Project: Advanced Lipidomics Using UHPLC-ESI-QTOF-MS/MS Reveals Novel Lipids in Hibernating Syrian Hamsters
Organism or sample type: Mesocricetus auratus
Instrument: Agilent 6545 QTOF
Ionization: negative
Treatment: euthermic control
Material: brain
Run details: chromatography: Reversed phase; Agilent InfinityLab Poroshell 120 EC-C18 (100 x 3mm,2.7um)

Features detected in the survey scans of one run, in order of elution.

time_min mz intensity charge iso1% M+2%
0.70 226.003 1.4e3 - - -
0.70 202.035 1.3e3 - - -
0.70 211.060 1.3e3 - - -
0.70 398.120 1.2e3 - - -
0.71 156.030 7.9e3 - - -
0.71 439.090 6.3e3 - - -
0.71 207.014 4.7e3 - - -
0.71 131.034 4.5e3 - - -
0.71 159.066 2.6e3 - - -
0.71 202.072 2.2e3 - - -
0.71 560.141 2.1e3 - - -
0.71 270.028 1.9e3 - - -
0.71 158.045 1.2e3 - - -
0.71 229.108 1.2e3 - - -
0.72 314.018 8.7e3 1 16 -
0.72 117.019 6.4e3 - - -
0.72 333.059 5.8e3 - - -
0.72 196.972 5.6e3 - - -
0.72 241.012 5.6e3 - - -
0.72 298.021 5.4e3 - - -
0.72 224.023 5.3e3 - - -
0.72 238.038 4.3e3 - - -
0.72 230.103 4.1e3 - - -
0.72 268.012 3.9e3 - - -
0.72 210.007 3.4e3 - - -
0.72 300.047 3.3e3 - - -
0.72 244.046 3.1e3 - - -
0.72 182.013 2.9e3 - - -
0.72 235.987 2.8e3 - - -
0.72 497.160 2.6e3 - - -
0.72 173.082 2.2e3 - - -
0.72 116.035 2.1e3 - - -
0.72 175.097 2.1e3 - - -
0.72 438.097 1.9e3 - - -
0.72 226.983 1.9e3 - - -
0.72 328.079 1.8e3 - - -
0.72 1043.970 1.7e3 - - -
0.72 189.076 1.5e3 - - -
0.72 469.104 1.4e3 - - -
0.72 192.032 1.3e3 - - -
0.72 204.051 1.3e3 - - -
0.72 329.086 1.3e3 - - -
0.72 100.077 1.2e3 - - -
0.72 126.057 1.2e3 - - -
0.72 246.061 1.2e3 - - -
0.72 229.036 1.2e3 - - -
0.72 190.018 1.1e3 - - -
0.73 129.019 8.4e3 - - -
0.73 447.128 8.0e3 - - -
0.73 191.019 7.2e3 - - -
0.73 137.024 6.9e3 - - -
0.73 163.024 6.4e3 - - -
0.73 187.070 6.3e3 - - -
0.73 106.981 5.5e3 - - -
0.73 147.030 5.4e3 - - -
0.73 144.067 5.2e3 - - -
0.73 246.988 5.0e3 - - -
0.73 140.035 5.0e3 - - -
0.73 203.093 4.5e3 - - -
0.73 173.046 4.5e3 - - -
0.73 289.033 4.4e3 - - -
0.73 161.007 4.4e3 - - -
0.73 205.035 4.2e3 - - -
0.73 423.096 4.1e3 - - -
0.73 129.055 4.1e3 - - -
0.73 103.003 3.7e3 - - -
0.73 170.046 3.5e3 - - -
0.73 175.024 3.5e3 - - -
0.73 290.088 3.3e3 - - -
0.73 339.032 3.3e3 - - -
0.73 196.026 3.1e3 - - -
0.73 258.098 3.0e3 - - -
0.73 111.008 3.0e3 - - -
0.73 329.123 2.9e3 - - -
0.73 260.078 2.7e3 - - -
0.73 287.113 2.7e3 - - -
0.73 397.186 2.7e3 - - -
0.73 127.040 2.6e3 - - -
0.73 205.071 2.6e3 - - -
0.73 102.965 2.6e3 - - -
0.73 215.094 2.5e3 - - -
0.73 169.050 2.4e3 - - -
0.73 229.072 2.4e3 - - -
0.73 171.005 2.4e3 - - -
0.73 291.107 2.4e3 - - -
0.73 156.066 2.3e3 - - -
0.73 261.097 2.2e3 - - -
0.73 142.051 2.2e3 - - -
0.73 289.092 2.1e3 - - -
0.73 141.055 2.1e3 - - -
0.73 189.040 2.1e3 - - -
0.73 155.035 2.1e3 - - -
0.73 160.062 2.1e3 - - -
0.73 345.117 2.1e3 - - -
0.73 320.060 2.1e3 - - -
0.73 159.029 2.1e3 - - -
0.73 347.135 2.0e3 - - -
0.73 271.082 2.0e3 - - -
0.73 247.082 1.9e3 - - -
0.73 199.969 1.9e3 - - -
0.73 193.034 1.9e3 - - -
0.73 199.067 1.8e3 - - -
0.73 216.088 1.8e3 - - -
0.73 183.066 1.7e3 - - -
0.73 297.097 1.7e3 - - -
0.73 455.190 1.7e3 - - -
0.73 250.005 1.7e3 - - -
0.73 245.103 1.7e3 - - -
0.73 213.040 1.7e3 - - -
0.73 327.107 1.6e3 - - -
0.73 185.045 1.6e3 - - -
0.73 301.092 1.6e3 - - -
0.73 315.108 1.6e3 - - -
0.73 231.051 1.6e3 - - -
0.73 469.170 1.5e3 - - -
0.73 331.139 1.5e3 - - -
0.73 187.024 1.5e3 - - -
0.73 299.113 1.5e3 - - -
0.73 274.101 1.4e3 - - -
0.73 191.056 1.4e3 - - -
0.73 453.176 1.4e3 - - -
0.73 317.123 1.3e3 - - -
0.73 110.025 1.3e3 - - -
0.73 317.090 1.2e3 - - -
0.73 183.028 1.2e3 - - -
0.73 413.139 1.2e3 - - -
0.73 331.103 1.2e3 - - -
0.73 231.122 1.2e3 - - -
0.73 244.083 1.1e3 - - -
0.73 289.128 1.1e3 - - -
0.73 206.047 1.1e3 - - -
0.73 147.066 7.4e3 - - -
0.73 144.030 6.1e3 - - -
0.73 203.091 5.0e3 - - -
0.73 219.087 4.5e3 - - -
0.73 145.014 4.4e3 - - -
0.73 187.097 3.9e3 - - -
0.73 138.056 3.8e3 - - -
0.73 257.103 3.4e3 - - -
0.73 301.064 3.3e3 - - -
0.73 185.081 3.2e3 - - -
0.73 313.127 3.1e3 - - -
0.73 241.108 2.9e3 - - -
0.73 275.113 2.7e3 - - -
0.73 255.087 2.7e3 - - -
0.73 243.087 2.6e3 - - -
0.73 439.195 2.6e3 - - -
0.73 201.076 2.6e3 - - -
0.73 100.040 2.5e3 - - -
0.73 172.061 2.4e3 - - -
0.73 109.065 2.3e3 - - -
0.73 421.186 2.1e3 - - -
0.73 437.180 2.1e3 - - -
0.73 213.076 2.0e3 - - -
0.73 423.201 2.0e3 - - -
0.73 215.056 1.9e3 - - -
0.73 271.117 1.9e3 - - -
0.73 253.107 1.8e3 - - -
0.73 227.092 1.8e3 - - -
0.73 214.048 1.8e3 - - -
0.73 315.145 1.7e3 - - -
0.73 197.082 1.7e3 - - -
0.73 181.014 1.7e3 - - -
0.73 127.076 1.6e3 - - -
0.73 171.067 1.5e3 - - -
0.73 415.196 1.3e3 - - -
0.73 341.122 1.3e3 - - -
0.73 367.139 1.3e3 - - -
0.73 186.077 1.3e3 - - -
0.74 232.045 7.5e3 - - -
0.74 160.896 4.0e3 - - -
0.74 158.082 1.4e3 - - -
0.75 171.027 8.7e3 - - -
0.75 101.024 6.9e3 - - -
0.75 242.075 4.4e3 - - -
0.75 239.077 4.3e3 - - -
0.75 209.066 3.0e3 - - -
0.75 203.020 3.0e3 - - -
0.75 236.018 2.5e3 - - -
0.75 188.021 2.5e3 - - -
0.75 154.012 2.2e3 - - -
0.75 215.032 2.2e3 - - -
0.75 240.049 1.7e3 - - -
0.75 217.031 1.6e3 - - -
0.75 101.002 1.4e3 - - -
0.75 220.083 1.4e3 - - -
0.75 282.085 1.3e3 - - -
0.75 180.990 1.1e3 - - -
0.75 247.043 1.1e3 - - -
0.76 310.115 7.5e3 - - -
0.76 181.071 6.7e3 - - -
0.76 1083.983 6.6e3 1 24 -
0.76 113.024 5.9e3 - - -
0.76 180.063 5.8e3 - - -
0.76 282.155 5.8e3 - - -
0.76 430.072 5.3e3 - - -
0.76 243.062 4.7e3 - - -
0.76 1085.893 3.8e3 1 23 -
0.76 217.012 3.7e3 - - -
0.76 222.134 3.6e3 - - -
